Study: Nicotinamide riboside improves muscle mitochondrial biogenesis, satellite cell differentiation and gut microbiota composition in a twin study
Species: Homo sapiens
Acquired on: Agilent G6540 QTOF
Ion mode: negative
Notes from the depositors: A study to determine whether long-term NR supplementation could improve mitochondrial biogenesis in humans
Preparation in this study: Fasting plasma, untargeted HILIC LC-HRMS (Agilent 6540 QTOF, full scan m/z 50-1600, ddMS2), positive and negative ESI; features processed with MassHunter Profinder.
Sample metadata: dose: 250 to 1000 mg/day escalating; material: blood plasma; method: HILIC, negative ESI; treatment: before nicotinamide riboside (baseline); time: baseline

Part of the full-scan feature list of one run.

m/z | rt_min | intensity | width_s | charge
199.038 | 2.51 | 2.6e3 | 4 | -
268.987 | 2.53 | 1.7e3 | 10 | -
400.989 | 2.54 | 1.5e3 | 8 | -
318.987 | 2.59 | 1.4e3 | 8 | -
472.998 | 2.65 | 1.3e3 | 39 | -
228.037 | 2.67 | 1.8e3 | 16 | -
318.984 | 2.69 | 1.5e3 | 9 | -
370.994 | 2.74 | 1.3e3 | 18 | -
356.990 | 2.75 | 1.4e3 | 8 | -
318.987 | 2.88 | 1.4e3 | 20 | -
374.991 | 2.89 | 1.5e3 | 72 | -
308.997 | 3.00 | 1.4e3 | 9 | -
244.988 | 3.01 | 1.5e3 | 31 | -
350.994 | 3.02 | 1.4e3 | 31 | -
380.844 | 3.18 | 3.2e3 | 6 | -
464.805 | 3.18 | 2.5e3 | 6 | -
548.767 | 3.18 | 2.4e3 | 6 | -
884.611 | 3.18 | 2.1e3 | 4 | 1
968.573 | 3.18 | 1.7e3 | 5 | 1
718.687 | 3.18 | 1.5e3 | 5 | -
716.687 | 3.19 | 2.4e3 | 6 | -
634.727 | 3.19 | 1.3e3 | 6 | -
550.765 | 3.19 | 1.3e3 | 6 | -
632.727 | 3.20 | 2.5e3 | 6 | -
800.651 | 3.20 | 2.2e3 | 6 | 1
128.960 | 3.22 | 2.7e4 | 5 | -
296.883 | 3.22 | 5.3e3 | 6 | -
212.921 | 3.22 | 1.9e3 | 6 | -
130.958 | 3.23 | 2.5e3 | 5 | -
118.931 | 3.25 | 1.7e3 | 3 | -
68.996 | 3.26 | 1.8e3 | 3 | -
1002.085 | 3.27 | 2.0e3 | 3 | -
318.986 | 3.27 | 1.3e3 | 6 | -
1004.083 | 3.28 | 1.8e3 | 3 | -
1006.077 | 3.28 | 1.7e3 | 4 | -
332.697 | 3.28 | 1.7e3 | 17 | -
108.902 | 3.29 | 6.7e3 | 13 | -
955.973 | 3.35 | 1.7e3 | 13 | 1
110.899 | 3.38 | 5.1e3 | 12 | -
283.082 | 3.38 | 2.8e3 | 4 | -
334.694 | 3.38 | 1.7e3 | 5 | -
1004.077 | 3.38 | 1.5e3 | 6 | -
386.992 | 3.38 | 1.4e3 | 12 | -
334.995 | 3.39 | 1.5e3 | 7 | -
112.896 | 3.39 | 1.4e3 | 5 | -
92.928 | 3.40 | 2.6e3 | 9 | -
408.993 | 3.40 | 1.6e3 | 8 | -
434.996 | 3.40 | 1.5e3 | 21 | -
376.990 | 3.40 | 1.5e3 | 23 | -
258.764 | 3.40 | 1.4e3 | 13 | -
475.090 | 3.41 | 5.0e3 | 5 | -
390.994 | 3.41 | 1.4e3 | 5 | -
356.997 | 3.41 | 1.3e3 | 10 | -
94.925 | 3.42 | 2.2e3 | 10 | -
477.091 | 3.42 | 1.7e3 | 6 | -
276.991 | 3.42 | 1.5e3 | 7 | -
342.990 | 3.42 | 1.3e3 | 8 | -
134.865 | 3.43 | 1.6e3 | 13 | -
218.989 | 3.43 | 1.5e3 | 47 | -
400.993 | 3.43 | 1.5e3 | 10 | -
490.994 | 3.43 | 1.3e3 | 9 | -
268.986 | 3.44 | 1.4e3 | 10 | -
132.868 | 3.44 | 1.4e3 | 10 | -
384.994 | 3.45 | 1.5e3 | 7 | -
314.991 | 3.47 | 1.3e3 | 12 | -
391.000 | 3.48 | 1.3e3 | 10 | -
473.003 | 3.50 | 1.5e3 | 7 | -
464.999 | 3.55 | 1.3e3 | 8 | -
490.996 | 3.59 | 1.3e3 | 20 | -
294.988 | 3.61 | 1.3e3 | 19 | -
276.993 | 3.65 | 1.9e3 | 60 | -
390.999 | 3.66 | 1.5e3 | 44 | -
358.996 | 3.67 | 1.6e3 | 74 | -
308.998 | 3.67 | 1.5e3 | 72 | -
318.986 | 3.70 | 1.4e3 | 7 | -
243.063 | 3.73 | 4.0e3 | 5 | 1
264.993 | 3.73 | 1.7e3 | 26 | -
414.998 | 3.77 | 1.4e3 | 28 | -
244.987 | 3.78 | 1.8e3 | 13 | -
408.994 | 3.78 | 1.7e3 | 45 | -
522.999 | 3.84 | 1.3e3 | 64 | -
374.991 | 3.85 | 1.7e3 | 43 | -
384.992 | 3.85 | 1.3e3 | 13 | -
268.988 | 3.89 | 1.8e3 | 23 | -
376.990 | 3.89 | 1.4e3 | 23 | -
344.985 | 3.90 | 1.8e3 | 20 | -
68.996 | 3.95 | 3.7e3 | 70 | -
454.994 | 3.95 | 1.4e3 | 10 | -
91.004 | 3.98 | 8.3e3 | 75 | -
440.996 | 4.01 | 1.5e3 | 74 | -
356.995 | 4.06 | 1.4e3 | 32 | -
162.983 | 4.09 | 1.7e3 | 52 | -
296.997 | 4.09 | 1.3e3 | 17 | -
384.994 | 4.13 | 1.5e3 | 14 | -
454.998 | 4.13 | 1.4e3 | 7 | -
194.989 | 4.16 | 2.1e3 | 32 | -
294.986 | 4.18 | 1.8e3 | 50 | -
264.992 | 4.21 | 1.7e3 | 48 | -
376.991 | 4.21 | 1.6e3 | 24 | -
324.993 | 4.23 | 1.4e3 | 31 | -
400.992 | 4.23 | 1.3e3 | 9 | -
374.991 | 4.24 | 1.6e3 | 28 | -
966.001 | 4.26 | 4.7e3 | 73 | 1
350.992 | 4.26 | 1.6e3 | 16 | -
326.991 | 4.34 | 1.7e3 | 72 | -
244.988 | 4.38 | 2.1e3 | 37 | -
390.998 | 4.43 | 1.4e3 | 19 | -
128.035 | 4.46 | 3.1e3 | 4 | -
350.994 | 4.46 | 1.3e3 | 11 | -
450.995 | 4.47 | 1.4e3 | 29 | -
344.984 | 4.48 | 1.3e3 | 17 | -
180.973 | 4.60 | 7.8e3 | 7 | 1
384.936 | 4.60 | 6.7e3 | 7 | 1
452.923 | 4.60 | 6.7e3 | 12 | 1
520.910 | 4.60 | 5.1e3 | 14 | -
112.986 | 4.61 | 5.1e4 | 7 | 1
248.961 | 4.61 | 1.3e4 | 7 | -
316.948 | 4.62 | 1.0e4 | 7 | 1
1200.782 | 4.64 | 1.7e3 | 10 | -
1132.795 | 4.65 | 1.7e3 | 9 | 1
860.847 | 4.68 | 2.2e3 | 12 | -
1064.809 | 4.68 | 1.6e3 | 10 | 1
656.885 | 4.69 | 4.2e3 | 12 | 1
724.872 | 4.69 | 2.9e3 | 13 | -
996.822 | 4.69 | 1.7e3 | 12 | 1
928.834 | 4.70 | 1.8e3 | 12 | 1
588.897 | 4.71 | 4.8e3 | 14 | 1
792.859 | 4.71 | 2.5e3 | 13 | 1
167.021 | 4.94 | 1.3e4 | 4 | 1
335.050 | 4.94 | 7.2e3 | 2 | -
357.031 | 4.95 | 3.3e3 | 3 | -
302.995 | 4.95 | 1.5e3 | 6 | -
406.993 | 4.99 | 1.3e3 | 36 | -
248.961 | 5.03 | 4.4e3 | 9 | -
295.063 | 5.13 | 1.3e3 | 3 | -
130.993 | 5.15 | 1.5e3 | 20 | -
326.990 | 5.23 | 1.9e3 | 26 | -
344.984 | 5.23 | 1.5e3 | 13 | -
350.990 | 5.23 | 1.4e3 | 11 | -
244.987 | 5.24 | 2.2e3 | 45 | -
226.996 | 5.25 | 1.5e3 | 17 | -
194.989 | 5.29 | 2.3e3 | 20 | -
408.993 | 5.29 | 1.6e3 | 27 | -
113.025 | 5.30 | 2.2e3 | 18 | -
105.019 | 5.30 | 1.6e3 | 12 | -
390.999 | 5.30 | 1.4e3 | 51 | -
368.992 | 5.30 | 1.3e3 | 12 | -
59.014 | 5.31 | 1.6e3 | 12 | -
294.986 | 5.31 | 1.4e3 | 26 | -
293.049 | 5.32 | 3.4e4 | 18 | 1
225.062 | 5.32 | 1.8e4 | 15 | -
276.992 | 5.32 | 1.6e3 | 26 | -
1033.988 | 5.32 | 1.3e3 | 27 | -
215.033 | 5.33 | 2.0e4 | 19 | 1
89.024 | 5.33 | 6.0e3 | 15 | -
144.992 | 5.33 | 2.7e3 | 22 | -
275.058 | 5.33 | 1.5e3 | 16 | -
112.986 | 5.34 | 5.5e4 | 20 | -
180.060 | 5.35 | 3.2e3 | 13 | -
84.009 | 5.35 | 1.8e3 | 13 | -
143.035 | 5.35 | 1.8e3 | 15 | -
308.998 | 5.35 | 1.7e3 | 26 | -
325.055 | 5.35 | 1.5e3 | 14 | -
358.996 | 5.35 | 1.5e3 | 34 | -
264.073 | 5.36 | 2.8e3 | 15 | -
119.035 | 5.37 | 4.5e3 | 15 | -
226.065 | 5.37 | 1.6e3 | 13 | -
71.014 | 5.37 | 1.5e3 | 14 | -
68.996 | 5.39 | 6.1e3 | 32 | -
162.983 | 5.39 | 2.1e3 | 21 | -
161.046 | 5.40 | 4.3e3 | 15 | -
113.989 | 5.40 | 1.8e3 | 17 | -
366.109 | 5.41 | 1.6e3 | 14 | -
326.991 | 5.43 | 1.4e3 | 10 | -
179.056 | 5.44 | 3.3e4 | 15 | -
367.106 | 5.44 | 6.2e3 | 14 | -
124.007 | 5.51 | 1.0e4 | 3 | -
271.004 | 5.51 | 4.0e3 | 3 | -
543.010 | 5.51 | 1.8e3 | 4 | -
564.995 | 5.51 | 1.6e3 | 5 | -
248.961 | 5.62 | 3.3e3 | 8 | -
180.974 | 5.63 | 1.8e3 | 7 | -
316.948 | 5.63 | 1.5e3 | 4 | -
318.984 | 5.72 | 1.3e3 | 6 | -
408.992 | 5.78 | 1.3e3 | 17 | -
244.987 | 5.79 | 1.7e3 | 35 | -
356.997 | 5.80 | 1.4e3 | 10 | -
264.993 | 5.84 | 1.6e3 | 29 | -
118.051 | 5.94 | 3.3e3 | 3 | -
186.038 | 5.94 | 1.6e3 | 2 | -
170.991 | 6.07 | 2.5e3 | 4 | -
452.996 | 6.14 | 1.3e3 | 47 | -
313.114 | 6.26 | 4.7e3 | 3 | -
326.991 | 6.26 | 1.5e3 | 28 | -
381.100 | 6.26 | 1.3e3 | 3 | -
145.062 | 6.27 | 3.4e4 | 3 | 1
213.050 | 6.27 | 2.4e3 | 3 | -
127.051 | 6.27 | 1.4e3 | 2 | -
315.041 | 6.27 | 1.3e3 | 4 | -
333.001 | 6.28 | 1.4e3 | 4 | -
